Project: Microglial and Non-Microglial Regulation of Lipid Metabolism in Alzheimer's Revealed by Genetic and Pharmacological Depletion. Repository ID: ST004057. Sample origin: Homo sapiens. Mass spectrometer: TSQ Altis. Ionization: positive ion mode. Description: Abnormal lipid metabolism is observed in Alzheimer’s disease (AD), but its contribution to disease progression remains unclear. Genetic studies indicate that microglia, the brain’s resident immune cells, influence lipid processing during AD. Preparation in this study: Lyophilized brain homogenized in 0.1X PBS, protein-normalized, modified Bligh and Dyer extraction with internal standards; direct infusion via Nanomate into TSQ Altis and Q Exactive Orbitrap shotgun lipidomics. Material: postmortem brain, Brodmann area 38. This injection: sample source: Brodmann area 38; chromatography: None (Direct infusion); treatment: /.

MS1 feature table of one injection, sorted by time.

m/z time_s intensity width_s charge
626.2 402 3.4e5 29 -
772.1 402 4.0e5 5 -
902.1 402 3.6e5 6 -
622.1 402 3.0e5 10 -
746.0 402 3.0e5 10 -
913.5 402 2.8e5 5 -
980.7 403 4.0e5 7 1
719.5 403 3.8e5 21 -
705.0 403 3.2e5 8 -
619.2 404 3.5e5 29 -
658.0 404 3.0e5 34 -
664.4 405 3.9e5 22 -
932.4 405 3.1e5 5 -
824.2 406 3.7e5 10 -
821.9 406 3.0e5 8 -
862.2 406 3.0e5 30 -
994.4 406 2.8e5 6 1
916.0 406 5.2e5 8 1
659.5 406 5.1e5 22 -
749.0 406 4.1e5 12 -
708.1 406 3.4e5 6 -
675.7 406 3.4e5 10 -
702.0 406 3.4e5 5 -
663.1 406 3.0e5 8 -
892.4 406 2.9e5 14 -
838.6 407 6.7e5 66 -
641.8 407 3.9e5 6 -
890.7 407 3.1e5 8 -
611.5 408 3.0e5 4 -
667.0 409 3.9e5 10 -
830.3 409 3.4e5 13 -
619.7 409 3.3e5 28 -
959.5 409 3.1e5 9 -
912.2 409 2.9e5 18 -
732.2 410 3.4e5 8 -
707.2 410 3.3e5 10 -
884.9 410 2.9e5 11 -
824.6 410 5.6e5 21 -
718.9 410 3.7e5 10 -
691.3 410 3.5e5 8 -
938.5 410 3.1e5 10 -
601.6 410 2.9e5 14 -
706.7 410 2.9e5 20 -
748.3 411 4.3e5 8 -
698.9 411 3.5e5 17 -
836.8 411 2.8e5 8 -
896.8 412 2.9e5 17 -
941.7 412 2.9e5 19 -
713.8 413 4.8e5 10 -
603.7 413 3.0e5 14 -
778.0 414 5.0e5 8 -
893.1 414 3.0e5 9 -
604.7 414 3.1e5 14 -
725.0 415 4.8e5 6 -
901.9 415 3.5e5 6 -
859.1 415 3.0e5 8 -
831.5 416 5.1e5 6 -
720.5 416 4.3e5 23 -
657.5 416 3.7e5 51 -
625.0 416 2.9e5 5 -
